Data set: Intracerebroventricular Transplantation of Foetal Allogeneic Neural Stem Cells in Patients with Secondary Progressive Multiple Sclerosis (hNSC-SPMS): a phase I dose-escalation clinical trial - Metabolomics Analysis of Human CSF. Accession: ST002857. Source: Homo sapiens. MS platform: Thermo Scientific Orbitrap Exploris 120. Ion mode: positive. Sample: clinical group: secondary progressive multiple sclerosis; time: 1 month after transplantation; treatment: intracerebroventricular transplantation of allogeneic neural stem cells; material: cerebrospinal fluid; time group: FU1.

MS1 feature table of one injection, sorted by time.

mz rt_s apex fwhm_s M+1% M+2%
68.9935 1 3.0e5 1 - -
138.4800 2 1.4e5 4 - -
138.9801 2 4.9e4 8 - -
110.5219 2 4.2e5 8 - -
276.8966 2 1.1e5 15 - -
77.0011 3 6.8e4 6 - -
89.0084 3 3.5e5 13 - -
116.5244 3 1.2e5 2 - -
188.0004 3 1.1e5 6 - -
582.2077 3 9.0e4 7 55 -
234.1319 3 7.4e4 2 - -
112.5197 3 7.1e4 2 - -
476.3220 3 6.6e4 5 - -
117.5302 3 6.5e4 4 - -
197.9848 3 4.6e4 8 - -
100.0121 3 8.2e5 1 - -
68.9935 3 5.4e5 2 - -
195.9934 3 2.7e5 9 - -
448.2907 3 2.3e5 7 32 -
105.5201 3 1.7e5 6 - -
105.0164 3 1.3e5 6 - -
101.0118 3 1.3e5 3 - -
200.0005 3 1.3e5 6 - -
142.9591 3 1.1e5 5 - -
157.9738 3 9.6e4 7 - -
178.9907 3 9.2e4 14 - -
98.0161 3 8.7e4 2 - -
296.0379 3 7.5e4 5 - -
86.5056 3 5.4e4 5 - -
287.8889 3 4.7e5 4 - -
111.9685 3 2.2e5 5 - -
167.9985 3 2.1e5 6 - -
107.0199 3 1.9e5 5 - -
152.9949 3 7.6e4 6 - -
178.9750 3 6.6e4 7 - -
331.9155 3 6.1e4 7 - -
160.9696 3 4.8e4 6 - -
235.9598 3 4.7e4 10 - -
112.5279 4 5.5e5 6 - -
126.9721 4 3.4e5 6 - -
